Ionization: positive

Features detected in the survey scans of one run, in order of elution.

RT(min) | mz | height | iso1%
9.65 | 417.194 | 3.0e0 | -
9.66 | 365.794 | 3.0e0 | -
9.67 | 112.519 | 1.3e1 | -
9.67 | 124.960 | 8.1e0 | -
9.67 | 142.955 | 5.1e0 | -
9.67 | 101.006 | 3.0e0 | -
9.68 | 111.977 | 2.1e1 | -
9.68 | 101.509 | 6.9e0 | -
9.70 | 303.887 | 1.2e1 | -
9.70 | 112.110 | 3.0e0 | -
9.71 | 115.965 | 2.7e1 | 11
9.71 | 171.989 | 1.2e1 | -
9.72 | 184.990 | 2.3e1 | -
9.72 | 144.980 | 1.0e1 | -
9.72 | 157.041 | 4.1e0 | -
9.73 | 109.025 | 4.1e0 | -
9.74 | 139.994 | 3.0e1 | -
9.74 | 163.991 | 7.1e0 | -
9.74 | 146.980 | 6.1e0 | -
9.75 | 187.959 | 7.3e0 | -
9.77 | 113.968 | 7.8e1 | -
9.77 | 156.989 | 1.5e1 | -
9.77 | 125.977 | 7.1e0 | -
9.77 | 137.964 | 6.1e0 | -
9.78 | 153.138 | 4.1e0 | -
9.78 | 112.957 | 1.4e1 | -
9.78 | 130.020 | 3.0e0 | -
9.79 | 186.968 | 6.2e1 | -
9.79 | 112.517 | 1.6e1 | -
9.79 | 102.504 | 4.1e0 | -
9.79 | 119.062 | 4.1e0 | -
9.80 | 109.019 | 4.8e0 | -
9.80 | 130.020 | 3.0e0 | -
9.80 | 108.023 | 3.0e0 | -
9.81 | 101.068 | 9.5e0 | -
9.82 | 110.019 | 4.3e1 | -
9.82 | 125.963 | 4.1e0 | -
9.83 | 113.966 | 8.3e1 | -
9.83 | 186.964 | 5.2e1 | -
9.84 | 111.987 | 2.7e1 | -
9.84 | 321.907 | 4.1e0 | -
9.85 | 259.885 | 5.1e0 | -
9.85 | 170.968 | 3.0e0 | -
9.85 | 540.180 | 2.0e0 | -
9.86 | 158.002 | 8.1e0 | -
9.87 | 112.560 | 4.1e0 | -
9.88 | 154.993 | 2.5e1 | -
9.88 | 111.522 | 2.1e1 | -
9.88 | 102.514 | 3.0e0 | -
9.89 | 130.970 | 6.4e1 | -
9.89 | 144.987 | 9.0e0 | -
9.89 | 101.039 | 4.5e0 | -
9.89 | 412.841 | 3.0e0 | -
9.90 | 159.978 | 1.3e1 | -
9.90 | 140.963 | 1.2e1 | -
9.90 | 282.907 | 8.0e0 | -
9.90 | 102.098 | 6.1e0 | -
9.92 | 129.950 | 6.1e0 | -
9.92 | 807.586 | 2.0e0 | -
9.93 | 111.987 | 3.0e1 | -
9.94 | 117.966 | 1.6e1 | -
9.94 | 243.884 | 1.5e1 | -
9.94 | 111.110 | 3.0e0 | -
9.94 | 141.966 | 8.6e1 | -
9.94 | 113.968 | 8.5e1 | -
9.94 | 101.500 | 6.1e0 | -
9.96 | 115.969 | 2.9e1 | -
9.97 | 110.518 | 5.1e0 | -
9.97 | 208.964 | 4.6e0 | -
9.97 | 102.031 | 4.1e0 | -
9.98 | 112.967 | 1.3e1 | -
9.98 | 100.016 | 9.6e0 | -
10.00 | 110.017 | 4.1e1 | -
10.00 | 242.893 | 9.1e0 | -
10.00 | 142.993 | 7.1e0 | -
10.00 | 114.972 | 7.7e0 | -
10.00 | 157.989 | 5.1e0 | -
10.02 | 274.838 | 5.1e0 | -
10.02 | 244.880 | 5.1e0 | -
10.03 | 111.981 | 2.3e1 | -
10.03 | 230.901 | 2.0e0 | -
10.04 | 108.962 | 4.1e0 | -
10.05 | 223.990 | 5.1e0 | -
10.06 | 113.017 | 1.5e1 | -
10.06 | 126.970 | 6.1e0 | -
10.06 | 153.004 | 3.0e0 | -
10.07 | 211.926 | 2.0e0 | -
10.08 | 184.987 | 2.9e1 | -
10.08 | 115.969 | 2.4e1 | -
10.08 | 100.505 | 2.0e1 | -
10.09 | 128.956 | 6.5e1 | 7
10.10 | 112.961 | 1.8e1 | -
10.11 | 101.065 | 8.8e0 | -
10.13 | 186.967 | 5.4e1 | -
10.15 | 346.305 | 2.8e1 | -
10.16 | 337.240 | 5.7e1 | -
10.16 | 100.011 | 1.2e1 | -
10.17 | 125.970 | 8.1e0 | -
10.17 | 137.988 | 7.1e0 | -
10.19 | 126.967 | 9.6e0 | -
10.20 | 143.961 | 2.0e1 | -
10.20 | 258.886 | 1.4e1 | -
10.20 | 109.518 | 5.1e0 | -
10.21 | 141.967 | 7.5e1 | -
10.21 | 113.010 | 1.2e1 | -
10.22 | 145.972 | 1.7e1 | -
10.22 | 101.076 | 9.1e0 | -
10.23 | 110.021 | 4.6e1 | -
10.24 | 186.961 | 5.1e1 | -
10.24 | 111.521 | 2.5e1 | -
10.27 | 169.985 | 1.6e1 | -
10.27 | 573.207 | 9.9e0 | -
10.27 | 125.962 | 4.7e0 | -
10.27 | 695.405 | 8.3e1 | -
10.27 | 111.983 | 2.6e1 | -
10.27 | 358.172 | 1.1e1 | -
10.28 | 732.291 | 2.3e1 | -
10.28 | 145.946 | 1.3e1 | -
10.28 | 112.521 | 1.2e1 | -
10.28 | 707.307 | 1.0e1 | -
10.29 | 154.994 | 3.0e1 | -
10.29 | 285.124 | 1.2e1 | -
10.29 | 171.997 | 9.7e0 | -
10.33 | 730.289 | 8.2e1 | -
10.33 | 186.968 | 5.5e1 | -
10.33 | 242.893 | 4.1e0 | -
10.33 | 138.974 | 7.2e0 | -
10.35 | 110.018 | 4.2e1 | -
10.35 | 156.985 | 2.2e1 | -
10.36 | 661.436 | 5.1e0 | -
10.37 | 161.971 | 5.1e0 | -
10.38 | 571.253 | 1.5e1 | -
10.38 | 147.976 | 6.1e0 | -
10.38 | 144.998 | 5.1e0 | -
10.38 | 129.950 | 4.1e0 | -
10.38 | 139.991 | 3.5e1 | -
10.38 | 102.028 | 6.1e0 | -
10.39 | 130.972 | 5.7e1 | -
10.39 | 731.300 | 3.7e1 | -
10.39 | 100.014 | 1.7e1 | -
10.39 | 114.070 | 1.1e1 | -
10.41 | 141.968 | 7.6e1 | -
10.42 | 497.327 | 4.6e1 | -
10.42 | 100.510 | 3.4e1 | -
10.42 | 376.339 | 3.0e0 | -
10.43 | 112.962 | 1.7e1 | -
10.43 | 569.236 | 9.1e0 | -
10.43 | 101.064 | 9.1e0 | -
10.43 | 114.021 | 3.9e0 | -
10.44 | 181.131 | 2.6e1 | -
10.44 | 113.019 | 1.5e1 | -
10.45 | 112.017 | 9.0e1 | -
10.45 | 303.882 | 7.1e0 | -
10.47 | 145.960 | 1.4e1 | -
10.48 | 412.213 | 1.4e1 | -
10.48 | 140.957 | 8.1e0 | -
10.48 | 124.955 | 6.2e0 | -
10.49 | 186.961 | 5.4e1 | -
10.49 | 111.982 | 1.5e1 | -
10.49 | 125.967 | 8.7e0 | -
10.49 | 112.967 | 1.5e1 | -
10.50 | 139.988 | 5.0e1 | -
10.50 | 100.506 | 3.1e1 | -
10.51 | 115.971 | 2.7e1 | -
10.51 | 144.992 | 9.7e0 | -
10.51 | 145.922 | 6.3e0 | -
10.52 | 240.099 | 9.1e0 | -
10.52 | 131.928 | 4.1e0 | -
10.53 | 181.126 | 1.2e1 | -
10.53 | 110.516 | 4.1e0 | -
10.54 | 100.009 | 1.2e1 | -
10.54 | 335.256 | 3.9e1 | -
10.54 | 149.955 | 1.0e1 | -
10.54 | 426.273 | 6.1e0 | -
10.55 | 367.150 | 5.7e1 | -
10.55 | 111.520 | 2.7e1 | -
10.55 | 540.309 | 1.6e1 | -
10.56 | 112.019 | 8.5e1 | -
10.56 | 731.310 | 6.9e1 | -
10.56 | 705.321 | 1.9e1 | -
10.57 | 139.995 | 4.8e1 | -
10.57 | 359.262 | 1.0e1 | -
10.58 | 113.018 | 1.5e1 | -
10.59 | 113.967 | 6.8e1 | -
10.59 | 241.892 | 3.2e1 | -
10.59 | 115.968 | 3.0e1 | -
10.59 | 677.376 | 1.1e1 | -
10.60 | 100.510 | 3.5e1 | -
10.60 | 145.953 | 1.6e1 | -
10.60 | 169.978 | 1.4e1 | -
10.60 | 101.078 | 8.7e0 | -
10.60 | 569.261 | 8.1e0 | -
10.60 | 137.965 | 7.0e0 | -
10.62 | 520.265 | 4.2e1 | -
10.62 | 355.270 | 1.2e1 | -
10.63 | 130.967 | 4.6e1 | -
10.63 | 731.288 | 4.5e1 | -
10.63 | 165.994 | 1.1e1 | -
10.63 | 124.958 | 4.3e0 | -
10.64 | 730.305 | 7.7e1 | -
10.64 | 139.995 | 3.6e1 | -
10.64 | 101.004 | 5.1e0 | -
10.65 | 186.968 | 4.5e1 | -
10.65 | 110.020 | 4.3e1 | -
10.65 | 185.988 | 6.1e0 | -
10.67 | 128.956 | 5.1e1 | -
10.68 | 111.522 | 2.6e1 | -
10.68 | 111.980 | 2.4e1 | -
10.68 | 569.228 | 6.3e0 | -
10.69 | 130.972 | 3.6e1 | -
10.69 | 309.226 | 7.1e0 | -
10.71 | 112.520 | 2.0e1 | -
10.71 | 102.082 | 3.0e0 | -
10.72 | 111.520 | 2.9e1 | -
10.72 | 452.245 | 1.6e1 | -
10.72 | 138.960 | 3.0e0 | -
10.73 | 141.963 | 6.4e1 | -
10.73 | 139.988 | 4.6e1 | -
10.73 | 149.964 | 6.1e0 | -
10.74 | 335.265 | 7.2e1 | -
10.74 | 178.997 | 3.0e0 | -
10.76 | 540.307 | 1.8e1 | -
10.76 | 101.506 | 5.1e0 | -
10.77 | 335.258 | 5.6e1 | -
10.77 | 158.006 | 1.2e1 | -
10.77 | 176.975 | 1.2e1 | -
10.79 | 111.982 | 2.3e1 | -
10.80 | 110.978 | 8.1e0 | -
10.81 | 186.959 | 4.1e1 | -
10.81 | 114.968 | 7.4e0 | -
10.81 | 102.033 | 6.1e0 | -
10.82 | 128.954 | 5.6e1 | -
10.82 | 186.966 | 4.6e1 | -
10.82 | 114.075 | 8.1e0 | -
10.82 | 141.966 | 8.6e1 | -
10.82 | 139.993 | 4.5e1 | -
10.82 | 156.979 | 1.2e1 | -
10.82 | 101.012 | 6.1e0 | -
10.82 | 618.233 | 6.1e0 | -
10.83 | 110.018 | 4.4e1 | -
10.84 | 143.964 | 2.8e1 | -
10.84 | 145.942 | 2.1e1 | -
10.84 | 165.984 | 9.1e0 | -
10.87 | 178.995 | 6.1e0 | -
10.87 | 101.006 | 6.0e0 | -
10.88 | 236.953 | 5.1e0 | -
10.89 | 100.507 | 3.8e1 | -
10.91 | 112.958 | 1.3e1 | -
10.93 | 112.017 | 9.5e1 | -
10.93 | 141.968 | 8.0e1 | -
10.93 | 278.220 | 6.7e1 | -
10.93 | 101.073 | 1.0e1 | -
10.94 | 109.024 | 3.6e0 | -
10.95 | 200.017 | 4.1e0 | -
10.96 | 142.959 | 7.1e0 | -
10.98 | 100.007 | 1.3e1 | -
10.99 | 100.510 | 4.0e1 | -
11.00 | 130.970 | 4.0e1 | -
11.00 | 140.967 | 1.5e1 | -
11.01 | 113.016 | 1.6e1 | -
11.02 | 114.073 | 8.6e0 | -
11.03 | 143.962 | 2.8e1 | -
11.03 | 138.978 | 7.1e0 | -
11.07 | 125.962 | 8.1e0 | -
11.07 | 167.997 | 7.1e0 | -
11.09 | 172.004 | 1.1e1 | -
11.10 | 139.021 | 5.1e0 | -
11.11 | 111.520 | 3.1e1 | -
11.11 | 111.973 | 2.3e1 | -
11.12 | 115.968 | 3.1e1 | -
11.12 | 140.970 | 2.1e1 | -
11.12 | 154.006 | 7.1e0 | -
11.13 | 100.506 | 3.1e1 | -
11.13 | 143.964 | 2.6e1 | -
11.13 | 115.964 | 2.1e1 | -
11.14 | 141.002 | 2.5e1 | -
11.14 | 182.965 | 2.3e1 | -
11.14 | 101.007 | 6.1e0 | -
11.15 | 139.994 | 4.5e1 | -
11.15 | 142.987 | 1.5e1 | -
11.15 | 153.982 | 1.1e1 | -
11.15 | 144.986 | 9.8e0 | -
11.15 | 291.200 | 6.9e0 | -
11.16 | 141.969 | 7.6e1 | -
11.17 | 113.964 | 6.0e1 | 15
11.17 | 112.519 | 1.8e1 | -
11.17 | 109.517 | 6.1e0 | -
11.18 | 337.278 | 6.1e1 | -
11.18 | 128.955 | 4.5e1 | -
11.19 | 114.074 | 9.1e0 | -
11.20 | 125.964 | 9.6e0 | -
11.20 | 102.034 | 6.1e0 | -
11.20 | 500.279 | 3.0e1 | -
11.21 | 112.516 | 2.3e1 | -
11.22 | 186.964 | 4.1e1 | -
11.23 | 543.336 | 3.0e1 | -
11.26 | 100.012 | 1.0e1 | -
11.26 | 505.266 | 8.6e1 | -
11.26 | 558.170 | 4.4e1 | -
11.26 | 154.999 | 2.5e1 | -
11.26 | 549.230 | 1.3e1 | -
11.27 | 505.259 | 6.2e1 | -
11.27 | 112.951 | 8.1e0 | -
11.28 | 288.628 | 1.2e1 | -
11.28 | 307.205 | 9.1e0 | -
11.29 | 137.984 | 1.2e1 | -
11.29 | 158.008 | 3.0e0 | -
11.30 | 115.967 | 2.9e1 | -
11.30 | 528.251 | 2.6e1 | -
11.30 | 488.255 | 2.0e1 | -
11.30 | 114.073 | 7.1e0 | -
11.31 | 259.205 | 1.4e1 | -
11.31 | 497.309 | 3.7e1 | -
11.31 | 112.521 | 2.0e1 | -
11.33 | 145.948 | 1.7e1 | -
11.33 | 124.963 | 6.2e0 | -
11.34 | 524.339 | 6.6e0 | -
11.35 | 154.965 | 9.7e0 | -
11.36 | 558.183 | 2.2e1 | -
11.37 | 128.956 | 4.0e1 | -
11.37 | 482.330 | 2.0e1 | -
11.37 | 153.009 | 6.1e0 | -
11.37 | 165.992 | 1.2e1 | -
11.37 | 569.224 | 1.1e1 | -
11.38 | 142.989 | 1.2e1 | -
11.40 | 354.273 | 2.4e1 | -
11.40 | 114.072 | 8.1e0 | -
11.41 | 143.962 | 3.1e1 | -
11.42 | 110.019 | 5.2e1 | -
11.42 | 315.190 | 1.6e1 | -
11.42 | 140.947 | 8.1e0 | -
11.43 | 139.990 | 4.5e1 | -
11.44 | 111.520 | 3.9e1 | -
11.44 | 100.011 | 1.1e1 | -
11.46 | 125.976 | 9.0e0 | -
11.47 | 635.217 | 8.0e1 | -
11.47 | 580.294 | 5.0e1 | -
11.47 | 335.166 | 1.1e1 | -
11.48 | 633.207 | 5.3e1 | 41
11.48 | 542.325 | 6.1e1 | -
11.48 | 128.955 | 4.1e1 | -
11.48 | 543.321 | 2.2e1 | -
11.49 | 596.319 | 3.8e1 | 29
11.49 | 184.983 | 3.2e1 | -
11.49 | 130.971 | 3.1e1 | -
11.49 | 163.991 | 7.1e0 | -
11.50 | 289.623 | 4.7e0 | -
11.51 | 112.961 | 9.1e0 | -
11.52 | 186.967 | 4.5e1 | -
11.52 | 604.232 | 5.1e0 | -
11.53 | 479.310 | 9.3e1 | -
11.53 | 114.016 | 8.3e0 | -
11.53 | 113.017 | 2.0e1 | -
11.53 | 125.969 | 8.1e0 | -
11.53 | 101.504 | 4.1e0 | -
11.54 | 157.003 | 1.5e1 | -
11.55 | 101.005 | 6.1e0 | -
11.56 | 141.966 | 7.6e1 | -
11.56 | 635.209 | 5.5e1 | -
11.56 | 128.959 | 3.6e1 | -
11.56 | 309.042 | 1.2e1 | -
11.56 | 114.076 | 1.1e1 | -
11.57 | 112.521 | 2.0e1 | -
11.57 | 309.201 | 6.1e0 | -
11.58 | 452.250 | 2.7e1 | -
11.59 | 127.970 | 7.1e0 | -
11.59 | 110.965 | 5.9e0 | -
11.60 | 159.968 | 1.0e1 | -
11.60 | 108.961 | 3.0e0 | -
11.61 | 633.186 | 2.6e1 | -
11.61 | 138.976 | 1.3e1 | -
11.62 | 110.524 | 6.1e0 | -
11.63 | 100.012 | 9.6e0 | -
11.63 | 303.003 | 6.1e0 | -
11.64 | 333.249 | 8.9e1 | -
11.64 | 527.241 | 6.3e1 | -
11.64 | 115.968 | 2.9e1 | -
11.64 | 154.988 | 2.5e1 | -
11.64 | 114.973 | 9.1e0 | -
11.64 | 243.205 | 8.9e0 | -
11.64 | 102.507 | 6.1e0 | -
11.65 | 259.204 | 1.1e1 | -
11.65 | 101.012 | 6.3e0 | -
11.66 | 186.957 | 3.6e1 | -
11.66 | 515.324 | 6.1e0 | -
11.67 | 139.993 | 4.8e1 | -
11.67 | 124.965 | 1.0e1 | -
11.67 | 254.910 | 6.1e0 | -
11.67 | 112.950 | 5.1e0 | -
11.68 | 160.992 | 4.1e0 | -
11.69 | 128.955 | 3.5e1 | -
11.69 | 154.993 | 3.3e1 | -
11.69 | 223.989 | 1.7e1 | -
11.69 | 269.190 | 1.0e1 | -
11.70 | 169.988 | 1.5e1 | -
11.70 | 144.981 | 1.4e1 | -
11.71 | 143.963 | 3.9e1 | -
11.71 | 153.989 | 5.8e0 | -
11.72 | 178.991 | 7.3e0 | -
11.73 | 158.967 | 7.5e1 | -
